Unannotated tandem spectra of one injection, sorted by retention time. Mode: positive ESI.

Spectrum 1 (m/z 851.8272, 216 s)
{191.772, 401}
{229.152, 999}
{287.093, 273}
{437.176, 320}
{455.306, 320}
{542.235, 290}
{543.932, 331}
{632.188, 302}
{732.634, 279}
{756.306, 285}
{794.322, 302}
{803.333, 331}
{803.799, 296}
{808.018, 621}
{846.850, 331}
{847.910, 285}
{849.379, 436}
{851.819, 418}

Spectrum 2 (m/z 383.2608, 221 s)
{83.052, 104}
{102.051, 123}
{111.047, 108}
{113.052, 202}
{115.068, 214}
{120.073, 110}
{128.101, 111}
{187.147, 119}
{216.881, 104}
{237.167, 115}
{252.115, 110}
{290.864, 139}
{304.209, 999}
{304.714, 416}
{305.212, 206}
{306.720, 102}
{324.146, 111}
{364.266, 160}

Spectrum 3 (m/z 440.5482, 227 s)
{51.950, 397}
{120.074, 583}
{132.071, 352}
{136.069, 634}
{161.065, 371}
{199.072, 455}
{264.133, 359}
{298.133, 359}
{316.080, 397}
{350.140, 365}
{350.665, 371}
{381.686, 435}
{382.666, 391}
{398.679, 384}
{406.273, 384}
{406.759, 416}
{433.234, 410}
{438.191, 999}

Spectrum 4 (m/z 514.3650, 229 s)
{129.099, 160}
{143.114, 486}
{171.109, 654}
{181.108, 133}
{199.174, 246}
{201.127, 133}
{215.132, 168}
{227.174, 160}
{231.165, 315}
{232.168, 189}
{239.174, 398}
{256.140, 135}
{270.176, 206}
{284.194, 999}
{285.110, 133}
{285.196, 179}
{409.504, 164}
{440.703, 139}

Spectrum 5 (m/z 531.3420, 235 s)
{155.079, 425}
{157.090, 392}
{187.140, 999}
{188.147, 356}
{215.131, 458}
{353.188, 229}
{387.217, 240}
{406.137, 240}
{415.784, 272}
{428.900, 240}
{429.152, 251}
{446.973, 291}
{451.485, 218}
{498.489, 225}
{499.481, 261}
{507.508, 218}
{519.028, 222}
{528.339, 233}

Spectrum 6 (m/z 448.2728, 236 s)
{118.078, 341}
{129.092, 999}
{163.071, 323}
{170.088, 366}
{197.095, 323}
{219.104, 305}
{224.091, 341}
{230.027, 396}
{251.064, 305}
{260.191, 548}
{261.211, 329}
{285.201, 305}
{332.121, 360}
{392.859, 329}
{401.184, 366}
{405.716, 305}
{422.742, 366}
{444.226, 311}

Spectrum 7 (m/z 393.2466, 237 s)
{102.045, 415}
{116.883, 442}
{129.095, 999}
{141.060, 428}
{149.022, 415}
{150.022, 646}
{185.065, 442}
{199.185, 455}
{200.126, 435}
{237.139, 435}
{240.134, 788}
{241.106, 421}
{241.140, 503}
{246.175, 707}
{284.190, 761}
{285.117, 428}
{353.225, 646}
{390.721, 482}

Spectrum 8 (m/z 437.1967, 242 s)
{155.074, 666}
{193.949, 773}
{209.137, 879}
{225.081, 679}
{227.167, 599}
{229.114, 613}
{240.087, 666}
{250.935, 626}
{266.099, 653}
{273.086, 613}
{275.165, 746}
{283.983, 999}
{294.148, 666}
{303.124, 666}
{327.266, 586}
{361.189, 639}
{417.742, 626}
{428.142, 852}

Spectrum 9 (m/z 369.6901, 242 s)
{149.131, 500}
{161.128, 490}
{197.126, 603}
{197.160, 584}
{241.106, 669}
{243.207, 556}
{262.145, 575}
{267.157, 914}
{297.149, 584}
{311.151, 594}
{312.181, 613}
{314.070, 575}
{320.152, 999}
{320.665, 914}
{321.150, 528}
{321.661, 650}
{330.846, 594}
{354.166, 613}

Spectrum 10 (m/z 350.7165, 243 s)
{101.064, 252}
{118.081, 259}
{125.084, 136}
{131.113, 231}
{157.110, 164}
{158.107, 141}
{201.119, 833}
{202.121, 337}
{209.154, 136}
{214.152, 194}
{225.114, 143}
{226.184, 146}
{229.115, 999}
{230.122, 141}
{242.142, 136}
{244.189, 146}
{331.121, 164}
{342.194, 141}

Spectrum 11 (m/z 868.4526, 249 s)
{206.121, 183}
{228.954, 183}
{385.255, 234}
{442.103, 196}
{453.162, 999}
{455.158, 244}
{473.243, 264}
{570.298, 186}
{667.293, 193}
{667.370, 207}
{711.390, 217}
{726.851, 186}
{741.118, 220}
{779.344, 183}
{787.379, 200}
{809.908, 203}
{851.007, 193}
{862.449, 237}

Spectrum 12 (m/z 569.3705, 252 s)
{140.964, 209}
{173.121, 227}
{183.148, 220}
{201.114, 213}
{219.137, 278}
{229.150, 999}
{230.076, 195}
{230.153, 209}
{242.146, 216}
{312.162, 213}
{342.201, 768}
{389.759, 209}
{390.265, 242}
{451.297, 231}
{455.298, 224}
{548.372, 198}
{553.247, 202}
{555.416, 408}

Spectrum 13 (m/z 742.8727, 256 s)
{131.060, 188}
{246.089, 195}
{263.134, 178}
{288.203, 188}
{333.132, 188}
{437.187, 999}
{438.229, 202}
{439.187, 252}
{444.256, 209}
{461.149, 182}
{489.223, 185}
{612.446, 202}
{620.334, 178}
{677.529, 192}
{679.706, 182}
{682.754, 185}
{691.740, 198}
{742.865, 353}

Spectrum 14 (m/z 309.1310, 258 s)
{121.006, 620}
{122.008, 258}
{134.986, 235}
{135.034, 316}
{137.003, 999}
{150.954, 327}
{152.999, 321}
{167.115, 235}
{171.024, 373}
{173.025, 247}
{180.003, 339}
{184.867, 224}
{189.018, 310}
{190.078, 333}
{250.897, 299}
{283.079, 276}
{286.251, 264}
{292.022, 264}

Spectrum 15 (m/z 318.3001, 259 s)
{102.086, 372}
{106.078, 394}
{110.095, 438}
{110.143, 117}
{127.001, 226}
{170.086, 350}
{176.103, 401}
{176.198, 80}
{233.106, 423}
{256.259, 999}
{257.277, 270}
{258.834, 306}
{260.106, 270}
{289.160, 262}
{300.277, 401}

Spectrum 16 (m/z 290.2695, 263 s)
{73.962, 231}
{102.082, 349}
{132.096, 199}
{153.158, 203}
{156.204, 154}
{160.089, 158}
{164.885, 150}
{202.925, 162}
{215.161, 166}
{222.988, 171}
{228.227, 999}
{229.241, 223}
{232.915, 183}
{248.038, 191}
{260.935, 158}
{273.263, 207}
{288.298, 252}
{290.269, 179}

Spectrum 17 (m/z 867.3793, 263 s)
{130.105, 117}
{306.104, 101}
{326.176, 101}
{341.188, 110}
{343.899, 106}
{381.169, 117}
{420.732, 130}
{437.182, 101}
{437.214, 108}
{447.705, 110}
{453.164, 999}
{454.167, 529}
{455.168, 117}
{620.820, 110}
{669.274, 108}
{692.431, 108}
{821.380, 112}
{852.580, 137}

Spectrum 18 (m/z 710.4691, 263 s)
{136.066, 129}
{197.079, 139}
{203.130, 188}
{250.119, 132}
{254.144, 151}
{294.144, 139}
{327.158, 129}
{333.130, 149}
{350.266, 132}
{434.705, 129}
{436.744, 151}
{437.193, 999}
{438.198, 380}
{448.185, 124}
{493.192, 129}
{544.735, 129}
{591.031, 134}
{699.306, 141}

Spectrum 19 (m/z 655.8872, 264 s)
{214.100, 293}
{246.085, 419}
{247.093, 323}
{288.119, 338}
{325.183, 308}
{359.167, 934}
{411.261, 293}
{437.197, 298}
{442.267, 429}
{458.240, 343}
{472.256, 999}
{474.277, 368}
{513.297, 323}
{554.303, 671}
{555.298, 373}
{571.331, 580}
{578.944, 293}
{636.016, 399}

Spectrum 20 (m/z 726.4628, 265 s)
{51.073, 68}
{119.083, 70}
{120.073, 146}
{186.123, 80}
{223.104, 68}
{242.137, 70}
{279.838, 70}
{312.246, 999}
{313.253, 213}
{326.165, 66}
{344.179, 63}
{379.148, 72}
{437.192, 309}
{438.198, 147}
{438.246, 70}
{450.217, 77}
{473.245, 67}
{505.877, 71}

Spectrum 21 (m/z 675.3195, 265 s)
{147.105, 120}
{197.129, 131}
{261.110, 195}
{275.168, 153}
{372.189, 114}
{397.201, 122}
{437.190, 999}
{438.199, 183}
{458.274, 133}
{505.273, 131}
{509.077, 120}
{553.303, 138}
{576.901, 142}
{593.791, 122}
{604.838, 120}
{607.301, 125}
{624.796, 153}
{653.332, 129}

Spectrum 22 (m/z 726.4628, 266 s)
{132.100, 252}
{186.116, 239}
{187.138, 226}
{194.842, 235}
{200.786, 339}
{227.104, 248}
{296.257, 261}
{301.153, 265}
{312.248, 999}
{313.255, 682}
{437.192, 465}
{438.192, 395}
{439.184, 248}
{449.230, 243}
{456.279, 269}
{543.264, 261}
{667.370, 248}
{692.347, 248}

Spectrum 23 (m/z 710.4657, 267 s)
{120.077, 94}
{136.068, 72}
{186.087, 87}
{207.064, 72}
{233.164, 76}
{270.142, 79}
{301.910, 87}
{327.226, 73}
{366.285, 88}
{423.999, 93}
{437.191, 999}
{438.197, 387}
{439.198, 102}
{448.741, 114}
{453.152, 78}
{616.756, 75}
{680.235, 88}
{689.064, 78}

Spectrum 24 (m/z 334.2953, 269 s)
{102.086, 223}
{123.116, 197}
{131.890, 189}
{132.095, 397}
{146.111, 379}
{184.198, 208}
{185.197, 166}
{186.915, 182}
{194.135, 163}
{210.223, 197}
{228.224, 148}
{229.229, 178}
{258.245, 227}
{271.746, 155}
{272.186, 151}
{272.254, 999}
{288.156, 223}
{334.296, 223}

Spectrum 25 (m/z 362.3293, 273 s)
{97.983, 539}
{118.054, 490}
{132.094, 382}
{134.114, 519}
{138.034, 715}
{182.987, 509}
{205.088, 480}
{213.004, 607}
{216.061, 382}
{245.918, 411}
{249.931, 500}
{256.261, 999}
{258.271, 548}
{289.167, 441}
{300.289, 411}
{336.917, 490}
{339.226, 431}
{362.330, 529}

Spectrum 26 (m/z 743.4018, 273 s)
{104.047, 235}
{106.043, 248}
{136.075, 261}
{184.069, 421}
{199.101, 269}
{271.124, 256}
{339.237, 226}
{437.189, 999}
{438.190, 356}
{438.251, 213}
{451.908, 217}
{453.161, 221}
{477.162, 239}
{517.240, 213}
{551.298, 226}
{596.122, 239}
{669.892, 217}
{675.641, 221}

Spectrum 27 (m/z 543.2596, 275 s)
{127.069, 233}
{131.067, 219}
{169.127, 219}
{184.073, 230}
{207.107, 211}
{209.045, 222}
{233.131, 204}
{244.089, 222}
{263.135, 211}
{353.745, 215}
{380.971, 197}
{406.939, 241}
{430.092, 259}
{437.193, 999}
{438.199, 295}
{448.295, 233}
{485.302, 233}
{501.761, 204}

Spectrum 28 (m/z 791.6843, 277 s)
{187.065, 766}
{201.116, 362}
{207.110, 422}
{411.196, 388}
{432.248, 508}
{437.187, 999}
{437.218, 379}
{438.193, 353}
{620.854, 396}
{624.916, 422}
{641.789, 431}
{650.096, 405}
{706.686, 422}
{733.884, 379}
{738.402, 431}
{749.308, 431}
{762.408, 413}
{789.401, 362}

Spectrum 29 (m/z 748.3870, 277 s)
{92.913, 331}
{229.057, 368}
{246.093, 294}
{270.953, 349}
{275.122, 282}
{313.210, 294}
{321.229, 282}
{333.115, 368}
{335.177, 319}
{365.714, 325}
{397.185, 276}
{437.191, 999}
{438.212, 337}
{444.188, 325}
{548.330, 331}
{562.230, 276}
{649.914, 392}
{725.843, 362}

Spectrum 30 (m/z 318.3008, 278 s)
{102.082, 171}
{102.112, 178}
{103.087, 164}
{170.985, 188}
{172.103, 171}
{172.850, 233}
{173.122, 171}
{206.924, 191}
{212.244, 185}
{212.998, 164}
{213.076, 188}
{223.065, 167}
{239.246, 185}
{256.258, 999}
{257.261, 178}
{300.287, 191}
{301.281, 351}
{316.317, 164}

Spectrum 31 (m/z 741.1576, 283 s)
{184.067, 276}
{188.062, 134}
{191.097, 126}
{217.106, 124}
{243.142, 163}
{249.820, 178}
{266.060, 142}
{326.259, 129}
{368.119, 145}
{376.893, 126}
{422.137, 134}
{437.188, 999}
{438.192, 124}
{458.274, 121}
{531.884, 145}
{653.433, 196}
{677.907, 196}
{715.838, 142}

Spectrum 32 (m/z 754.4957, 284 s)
{119.079, 218}
{207.119, 222}
{209.096, 206}
{215.129, 202}
{228.100, 202}
{318.962, 237}
{337.304, 210}
{340.277, 999}
{341.284, 397}
{341.383, 175}
{385.997, 218}
{437.192, 540}
{438.191, 482}
{440.828, 206}
{488.300, 171}
{492.238, 218}
{654.879, 187}
{675.040, 214}

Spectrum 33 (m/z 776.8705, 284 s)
{118.080, 430}
{143.076, 349}
{220.919, 333}
{227.095, 536}
{391.252, 585}
{421.238, 349}
{429.160, 317}
{437.178, 999}
{438.188, 309}
{491.108, 357}
{546.687, 374}
{636.854, 349}
{656.325, 390}
{684.918, 357}
{700.901, 333}
{728.220, 341}
{734.116, 309}
{736.813, 333}

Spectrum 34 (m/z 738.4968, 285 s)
{157.924, 253}
{184.065, 276}
{187.070, 280}
{197.135, 240}
{215.138, 226}
{217.121, 235}
{315.207, 226}
{326.264, 371}
{402.688, 298}
{416.202, 271}
{437.068, 307}
{437.187, 999}
{438.194, 520}
{439.192, 230}
{453.152, 230}
{506.786, 230}
{573.371, 325}
{646.788, 249}

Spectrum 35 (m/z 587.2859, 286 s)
{136.071, 188}
{173.073, 309}
{174.076, 168}
{188.838, 184}
{209.102, 168}
{218.104, 164}
{230.151, 241}
{242.107, 188}
{242.197, 188}
{253.168, 164}
{356.204, 178}
{402.030, 194}
{437.191, 999}
{438.196, 466}
{442.773, 178}
{464.994, 191}
{508.795, 164}
{572.738, 161}

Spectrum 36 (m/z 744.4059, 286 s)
{131.076, 230}
{132.096, 253}
{184.068, 570}
{189.059, 280}
{202.127, 287}
{246.045, 207}
{264.139, 260}
{270.980, 249}
{376.102, 310}
{404.935, 230}
{437.192, 999}
{438.193, 295}
{463.249, 253}
{509.253, 218}
{549.127, 207}
{601.369, 214}
{617.295, 218}
{659.122, 218}

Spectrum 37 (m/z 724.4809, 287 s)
{110.066, 160}
{207.096, 85}
{233.088, 85}
{238.778, 82}
{266.271, 115}
{283.139, 93}
{291.136, 102}
{302.152, 110}
{360.230, 87}
{371.095, 112}
{380.467, 124}
{385.184, 82}
{399.875, 82}
{437.143, 113}
{437.191, 999}
{438.198, 300}
{474.662, 91}
{582.334, 88}

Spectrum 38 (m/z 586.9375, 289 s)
{150.059, 272}
{171.076, 222}
{173.074, 452}
{174.071, 199}
{185.070, 203}
{198.845, 199}
{217.080, 199}
{229.150, 230}
{233.119, 195}
{275.085, 234}
{289.153, 210}
{363.219, 268}
{432.910, 329}
{437.194, 999}
{460.235, 249}
{549.859, 195}
{580.319, 214}
{584.366, 188}

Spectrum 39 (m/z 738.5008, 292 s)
{132.075, 179}
{137.065, 158}
{166.054, 162}
{171.110, 162}
{184.068, 331}
{226.103, 176}
{265.953, 165}
{325.282, 186}
{375.226, 225}
{407.738, 169}
{417.319, 218}
{432.203, 162}
{437.194, 999}
{438.197, 802}
{439.187, 229}
{513.026, 222}
{652.366, 176}
{734.417, 183}

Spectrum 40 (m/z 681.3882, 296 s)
{207.107, 278}
{231.073, 272}
{232.108, 278}
{271.271, 341}
{398.721, 405}
{409.155, 493}
{419.708, 348}
{424.921, 278}
{436.997, 386}
{437.192, 999}
{441.325, 297}
{453.160, 297}
{454.177, 379}
{509.270, 373}
{516.163, 348}
{577.188, 310}
{618.140, 392}
{656.182, 291}

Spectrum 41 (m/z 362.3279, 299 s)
{60.937, 272}
{132.099, 318}
{136.919, 309}
{152.056, 198}
{156.980, 221}
{212.230, 456}
{219.084, 207}
{231.911, 258}
{236.230, 249}
{238.252, 373}
{256.262, 571}
{257.268, 419}
{296.246, 258}
{300.080, 216}
{300.288, 999}
{301.287, 212}
{302.979, 216}
{362.326, 621}

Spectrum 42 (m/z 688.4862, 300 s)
{109.097, 148}
{124.076, 192}
{130.055, 165}
{143.105, 139}
{171.837, 189}
{274.202, 130}
{274.269, 999}
{275.275, 236}
{282.975, 168}
{291.142, 145}
{309.164, 127}
{313.189, 163}
{419.985, 127}
{455.195, 139}
{490.275, 139}
{560.152, 136}
{566.157, 165}
{598.245, 136}

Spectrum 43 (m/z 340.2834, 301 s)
{92.967, 235}
{95.091, 251}
{102.047, 246}
{109.095, 344}
{110.070, 218}
{134.997, 322}
{151.067, 267}
{160.928, 344}
{162.875, 251}
{172.939, 229}
{183.168, 213}
{213.899, 284}
{240.229, 999}
{261.166, 295}
{272.074, 273}
{295.179, 377}
{296.246, 251}
{328.963, 251}

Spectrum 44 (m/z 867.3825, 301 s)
{228.037, 54}
{316.752, 47}
{327.248, 45}
{393.889, 51}
{437.208, 47}
{437.251, 77}
{453.165, 999}
{453.211, 59}
{454.167, 336}
{454.254, 41}
{455.170, 130}
{456.158, 53}
{666.070, 42}
{697.051, 43}
{739.705, 44}
{797.168, 65}
{812.196, 45}
{830.000, 52}

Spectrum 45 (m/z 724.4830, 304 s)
{226.948, 60}
{310.264, 94}
{351.761, 46}
{406.710, 42}
{437.191, 999}
{437.244, 46}
{438.194, 236}
{439.199, 101}
{478.310, 42}

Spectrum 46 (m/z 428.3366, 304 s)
{119.078, 260}
{133.044, 119}
{135.071, 121}
{179.097, 103}
{186.122, 116}
{212.917, 111}
{240.229, 111}
{259.212, 144}
{262.183, 116}
{307.051, 111}
{311.298, 114}
{314.850, 96}
{324.909, 139}
{337.202, 129}
{363.025, 144}
{387.239, 227}
{412.295, 98}
{428.334, 999}

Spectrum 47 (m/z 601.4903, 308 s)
{119.044, 423}
{159.099, 449}
{178.999, 449}
{191.051, 533}
{195.001, 440}
{197.034, 457}
{210.985, 779}
{211.983, 415}
{213.001, 415}
{267.086, 830}
{268.092, 483}
{290.013, 457}
{300.077, 449}
{330.097, 483}
{376.067, 593}
{437.186, 542}
{494.054, 491}
{601.490, 999}

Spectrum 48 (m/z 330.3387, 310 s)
{107.076, 548}
{117.064, 689}
{125.000, 520}
{135.035, 802}
{137.000, 464}
{140.909, 492}
{157.125, 999}
{176.064, 661}
{202.062, 591}
{226.029, 689}
{265.178, 745}
{274.327, 577}
{284.289, 900}
{289.103, 633}
{311.871, 633}
{312.323, 788}
{313.316, 548}
{315.143, 619}

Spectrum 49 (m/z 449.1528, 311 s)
{126.101, 150}
{142.932, 136}
{147.112, 211}
{158.953, 122}
{163.011, 220}
{170.974, 126}
{189.010, 145}
{209.022, 143}
{221.935, 147}
{257.051, 122}
{260.987, 122}
{288.017, 136}
{297.951, 136}
{307.018, 133}
{314.137, 131}
{337.021, 999}
{393.083, 353}
{429.683, 138}

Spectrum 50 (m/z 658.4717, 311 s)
{129.092, 288}
{173.120, 324}
{187.138, 277}
{226.951, 282}
{241.095, 261}
{244.258, 858}
{262.873, 251}
{274.884, 319}
{289.214, 251}
{312.134, 293}
{357.144, 267}
{437.190, 999}
{438.190, 366}
{466.875, 251}
{473.302, 261}
{611.279, 246}
{618.764, 298}
{631.063, 288}

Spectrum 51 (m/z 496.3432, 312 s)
{104.106, 340}
{107.076, 285}
{110.969, 285}
{124.995, 380}
{134.063, 262}
{142.995, 268}
{184.070, 999}
{203.027, 285}
{209.065, 279}
{215.041, 268}
{220.872, 307}
{273.073, 402}
{295.931, 279}
{313.263, 357}
{349.276, 285}
{379.187, 318}
{405.059, 257}
{437.191, 519}

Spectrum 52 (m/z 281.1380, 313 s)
{105.066, 361}
{106.891, 305}
{107.078, 255}
{108.921, 305}
{110.967, 361}
{118.912, 397}
{124.986, 376}
{132.959, 298}
{136.921, 425}
{143.882, 269}
{156.963, 369}
{179.993, 333}
{182.933, 269}
{184.062, 312}
{201.039, 999}
{206.887, 425}
{220.104, 290}
{266.144, 191}

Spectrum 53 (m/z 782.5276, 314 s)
{126.889, 173}
{171.089, 146}
{184.077, 318}
{231.094, 163}
{279.116, 254}
{284.188, 173}
{327.039, 180}
{329.133, 169}
{368.314, 999}
{369.314, 163}
{369.357, 200}
{437.201, 420}
{453.166, 196}
{497.735, 200}
{500.304, 213}
{501.898, 149}
{613.145, 159}
{626.254, 180}

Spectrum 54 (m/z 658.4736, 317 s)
{201.113, 70}
{213.170, 62}
{215.132, 61}
{240.132, 86}
{243.282, 71}
{244.259, 999}
{245.260, 213}
{272.807, 64}
{318.064, 73}
{354.929, 61}
{437.197, 97}
{438.203, 104}
{461.329, 70}
{466.213, 78}
{477.340, 75}
{558.148, 62}
{579.025, 101}
{596.077, 64}

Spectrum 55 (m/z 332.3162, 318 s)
{88.068, 226}
{102.088, 267}
{116.961, 262}
{121.100, 253}
{131.922, 216}
{137.004, 253}
{195.009, 203}
{211.931, 249}
{219.066, 198}
{227.254, 244}
{256.965, 281}
{270.276, 999}
{271.279, 341}
{288.139, 203}
{312.322, 354}
{329.155, 336}
{330.334, 792}
{332.319, 470}

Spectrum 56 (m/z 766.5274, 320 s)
{132.094, 85}
{159.084, 82}
{184.070, 86}
{213.917, 86}
{291.237, 80}
{302.314, 79}
{312.008, 88}
{317.705, 104}
{327.842, 92}
{354.292, 195}
{436.935, 97}
{437.189, 999}
{438.196, 576}
{470.066, 107}
{538.138, 85}
{613.845, 97}
{672.200, 92}
{747.067, 83}

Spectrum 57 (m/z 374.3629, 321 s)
{134.093, 219}
{149.085, 224}
{169.044, 229}
{197.870, 201}
{248.947, 191}
{264.915, 238}
{291.893, 205}
{293.169, 350}
{296.188, 247}
{299.092, 238}
{312.322, 999}
{314.299, 224}
{323.233, 257}
{332.338, 318}
{352.945, 247}
{368.844, 247}
{372.208, 224}
{374.358, 420}

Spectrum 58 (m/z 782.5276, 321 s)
{203.070, 127}
{211.100, 145}
{215.135, 130}
{291.230, 127}
{368.309, 999}
{369.005, 117}
{369.307, 117}
{370.321, 135}
{373.006, 138}
{383.168, 132}
{437.186, 389}
{438.194, 272}
{439.183, 117}
{466.170, 132}
{631.368, 132}
{664.372, 117}
{681.750, 127}
{687.242, 148}

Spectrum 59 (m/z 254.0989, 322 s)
{99.039, 371}
{107.081, 540}
{109.097, 452}
{111.009, 425}
{124.012, 358}
{128.982, 412}
{135.076, 999}
{143.000, 324}
{156.037, 378}
{158.989, 648}
{160.041, 324}
{169.047, 837}
{172.056, 385}
{178.051, 419}
{185.022, 391}
{191.022, 391}
{252.175, 338}
{252.228, 358}

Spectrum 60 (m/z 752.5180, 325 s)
{119.079, 89}
{129.095, 93}
{231.088, 93}
{263.128, 101}
{288.960, 126}
{338.284, 99}
{339.375, 101}
{343.261, 99}
{347.872, 122}
{394.806, 101}
{437.190, 999}
{438.199, 176}
{438.241, 130}
{439.198, 95}
{440.193, 89}
{566.451, 101}
{583.082, 103}
{733.490, 122}

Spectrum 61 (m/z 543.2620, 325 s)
{127.062, 210}
{143.079, 241}
{209.042, 377}
{211.054, 194}
{242.011, 225}
{284.154, 198}
{344.142, 249}
{365.125, 194}
{376.132, 202}
{386.474, 237}
{436.964, 210}
{437.192, 999}
{438.191, 517}
{439.213, 190}
{440.498, 187}
{461.264, 194}
{485.251, 303}
{520.643, 249}

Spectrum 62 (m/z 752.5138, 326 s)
{161.125, 79}
{243.124, 91}
{303.734, 74}
{322.343, 73}
{337.223, 88}
{341.284, 88}
{354.191, 85}
{367.135, 86}
{371.194, 98}
{387.272, 74}
{417.140, 92}
{437.188, 999}
{438.189, 345}
{439.190, 139}
{439.238, 101}
{497.314, 92}
{578.882, 110}
{582.372, 74}

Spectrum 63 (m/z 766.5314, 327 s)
{184.067, 74}
{187.136, 65}
{192.001, 78}
{229.111, 79}
{237.756, 110}
{351.194, 72}
{356.351, 86}
{418.254, 71}
{437.190, 999}
{438.196, 186}
{439.209, 127}
{440.193, 96}
{455.170, 82}
{459.979, 86}
{493.726, 77}
{591.457, 78}
{626.752, 72}
{673.077, 75}

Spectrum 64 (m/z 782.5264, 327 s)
{107.957, 155}
{222.765, 150}
{228.160, 125}
{264.071, 147}
{285.158, 112}
{290.013, 112}
{368.309, 999}
{369.313, 232}
{437.187, 564}
{453.155, 122}
{459.241, 115}
{495.399, 147}
{524.049, 145}
{596.301, 130}
{639.588, 135}
{674.715, 117}
{685.350, 125}
{696.153, 132}

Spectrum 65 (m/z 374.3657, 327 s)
{91.058, 262}
{112.079, 250}
{114.087, 309}
{116.063, 333}
{123.134, 333}
{126.864, 291}
{149.005, 291}
{194.995, 285}
{207.093, 363}
{228.127, 285}
{247.089, 321}
{250.906, 285}
{251.894, 345}
{256.225, 274}
{286.298, 285}
{312.321, 541}
{354.876, 244}
{374.369, 999}

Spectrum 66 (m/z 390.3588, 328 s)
{109.093, 247}
{130.064, 311}
{132.099, 344}
{133.030, 328}
{147.112, 344}
{149.019, 301}
{152.034, 295}
{170.073, 306}
{225.007, 269}
{284.284, 489}
{299.140, 370}
{301.993, 252}
{304.175, 290}
{328.317, 999}
{329.328, 703}
{336.906, 258}
{338.160, 295}
{390.354, 730}

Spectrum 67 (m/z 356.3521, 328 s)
{101.063, 375}
{106.068, 290}
{140.985, 295}
{154.923, 272}
{181.113, 272}
{185.940, 409}
{193.966, 312}
{210.965, 318}
{240.223, 261}
{245.958, 267}
{289.042, 312}
{321.205, 284}
{322.132, 284}
{329.162, 255}
{338.336, 295}
{340.359, 307}
{354.336, 295}
{356.351, 999}

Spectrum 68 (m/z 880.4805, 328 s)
{314.282, 441}
{401.193, 389}
{437.191, 999}
{453.161, 301}
{461.842, 389}
{464.346, 360}
{465.303, 309}
{467.171, 309}
{467.283, 264}
{468.325, 309}
{620.270, 389}
{623.450, 316}
{670.824, 345}
{724.263, 389}
{749.739, 323}
{758.716, 257}
{767.454, 441}
{867.540, 367}

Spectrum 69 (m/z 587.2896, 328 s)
{115.079, 180}
{136.070, 229}
{172.092, 156}
{173.072, 361}
{174.077, 217}
{241.182, 173}
{259.943, 185}
{309.157, 177}
{354.906, 169}
{360.981, 209}
{437.189, 999}
{438.195, 413}
{439.195, 369}
{439.225, 193}
{509.042, 197}
{534.816, 225}
{565.320, 221}
{569.566, 209}

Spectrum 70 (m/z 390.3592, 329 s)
{49.037, 201}
{105.064, 190}
{118.108, 280}
{135.954, 198}
{146.109, 190}
{149.012, 172}
{175.010, 288}
{196.052, 241}
{213.103, 183}
{244.114, 187}
{271.120, 172}
{279.888, 288}
{284.296, 212}
{285.288, 298}
{286.012, 169}
{328.317, 999}
{329.318, 295}
{390.355, 481}

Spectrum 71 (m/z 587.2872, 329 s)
{172.082, 141}
{173.071, 351}
{184.073, 152}
{241.127, 155}
{286.982, 152}
{291.220, 149}
{302.304, 155}
{317.216, 164}
{325.742, 161}
{351.153, 185}
{422.014, 144}
{423.790, 138}
{437.193, 999}
{438.188, 217}
{439.213, 185}
{459.229, 190}
{526.310, 202}
{547.194, 176}

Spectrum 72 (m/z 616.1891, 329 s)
{106.992, 436}
{169.184, 436}
{172.053, 420}
{184.067, 389}
{213.013, 428}
{279.090, 380}
{286.800, 999}
{327.928, 396}
{352.314, 444}
{375.242, 404}
{378.211, 380}
{437.191, 793}
{439.225, 523}
{463.978, 404}
{464.758, 523}
{531.834, 500}
{601.479, 714}
{616.183, 674}

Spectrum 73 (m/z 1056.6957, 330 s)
{149.110, 114}
{203.011, 118}
{318.855, 84}
{327.205, 76}
{340.208, 78}
{360.105, 76}
{409.168, 106}
{419.447, 89}
{435.236, 101}
{437.190, 999}
{438.191, 359}
{438.300, 82}
{439.200, 108}
{637.663, 74}
{770.748, 82}
{831.641, 74}
{936.445, 127}
{973.485, 80}

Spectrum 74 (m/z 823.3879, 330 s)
{106.940, 170}
{215.135, 142}
{247.051, 139}
{278.173, 142}
{394.691, 159}
{395.198, 131}
{409.175, 165}
{429.213, 122}
{437.191, 999}
{437.309, 122}
{438.194, 576}
{439.196, 128}
{487.126, 159}
{515.219, 159}
{517.163, 156}
{523.270, 150}
{700.880, 145}
{762.112, 131}

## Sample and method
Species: Homo sapiens
Instrument: maXis
Clinical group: cystic fibrosis
Material: sputum
Extract: ethyl acetate then methanol
Project: Old Sputum Longitudinal
Repository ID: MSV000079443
